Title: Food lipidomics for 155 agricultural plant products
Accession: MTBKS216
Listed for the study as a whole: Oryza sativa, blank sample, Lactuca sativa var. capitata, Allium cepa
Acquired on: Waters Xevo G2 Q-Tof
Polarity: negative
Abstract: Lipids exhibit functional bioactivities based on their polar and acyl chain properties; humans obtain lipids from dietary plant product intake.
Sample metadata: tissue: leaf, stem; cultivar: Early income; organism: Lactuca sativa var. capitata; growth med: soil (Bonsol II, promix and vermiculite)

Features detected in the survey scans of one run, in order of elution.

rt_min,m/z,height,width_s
6.35,109.040,7.2e2,3
6.35,710.663,8.3e2,2
6.36,746.645,1.2e3,3
6.36,915.684,7.2e2,6
6.36,757.681,7.5e2,4
6.36,773.668,8.9e2,4
6.37,176.845,8.5e2,2
6.37,180.839,8.4e2,5
6.41,1005.760,1.4e4,6
6.41,1073.749,7.7e2,4
6.42,1005.764,1.4e4,6
6.42,738.664,2.2e3,5
6.42,1103.726,1.3e3,4
6.43,1068.762,7.3e2,7
6.48,1031.778,4.3e3,6
6.50,615.540,1.9e3,3
6.53,854.664,9.8e2,3
6.56,695.463,1.4e3,9
6.56,855.676,7.3e2,3
6.58,695.473,1.4e3,8
6.58,870.615,7.7e2,1
6.58,545.498,1.2e3,6
6.59,741.682,7.3e2,4
6.60,1057.788,9.4e2,5
6.61,1058.797,7.1e2,7
6.61,740.678,1.1e3,3
6.62,887.696,1.5e3,5
6.63,887.706,1.4e3,3
6.64,1444.929,8.1e2,13
6.65,176.844,1.5e3,5
6.68,180.840,8.4e2,7
6.69,672.465,7.6e2,3
6.69,1007.780,1.5e3,4
6.69,533.494,1.4e3,10
6.69,1443.922,7.2e2,3
6.73,937.536,1.1e3,1
6.76,180.843,9.5e2,3
6.80,1033.792,2.4e3,5
6.80,109.041,8.5e2,6
6.85,479.483,3.0e3,4
6.86,695.465,1.7e3,16
6.86,1443.936,7.8e2,2
6.86,109.043,9.7e2,4
6.87,1061.797,8.3e2,2
6.87,480.487,9.8e2,5
6.89,862.618,3.6e3,4
6.90,672.470,7.3e2,7
6.91,1446.960,8.0e2,2
6.93,1445.947,1.1e3,15
6.96,1446.946,8.9e2,6
7.00,180.841,1.0e3,9
7.01,178.843,1.9e3,45
7.05,793.615,1.1e3,4
7.05,937.539,1.0e3,1
7.05,573.525,8.2e2,1
7.06,681.606,9.6e2,4
7.07,794.617,9.3e2,8
7.09,573.531,1.1e3,3
7.12,693.452,1.2e3,63
7.17,696.467,7.7e2,7
7.21,562.542,8.2e2,2
7.23,561.526,1.4e3,7
7.25,561.530,1.4e3,7
7.25,178.842,1.7e3,56
7.29,695.461,2.0e3,2
7.32,533.526,1.4e3,3
7.35,507.515,1.0e3,5
7.36,697.471,8.3e2,1
7.37,937.536,8.4e2,1
7.46,695.473,2.0e3,2
7.48,955.756,8.4e2,3
7.50,627.572,2.7e3,4
7.51,695.470,1.4e3,3
7.51,709.632,1.2e3,5
7.52,710.644,7.9e2,5
7.53,857.678,7.3e2,4
7.54,944.762,1.4e3,4
7.55,943.760,2.3e3,5
7.56,683.621,1.2e3,5
7.57,180.840,1.0e3,17
7.57,696.473,9.3e2,8
7.57,693.449,1.4e3,4
7.57,672.468,9.5e2,4
7.57,937.532,7.4e2,4
7.58,1089.857,1.1e3,4
7.58,669.453,9.7e2,6
7.59,695.467,2.0e3,8
7.60,671.466,2.0e3,22
7.61,109.040,1.1e3,3
7.61,693.452,1.3e3,10
7.64,672.477,9.3e2,5
7.68,694.465,7.1e2,1
7.75,180.842,7.4e2,7
7.79,561.561,3.2e3,5
7.80,562.567,1.5e3,5
7.82,696.465,8.1e2,5
7.84,749.620,4.2e3,7
7.86,750.620,1.2e3,7
7.86,656.610,8.2e2,8
7.87,748.617,6.9e3,8
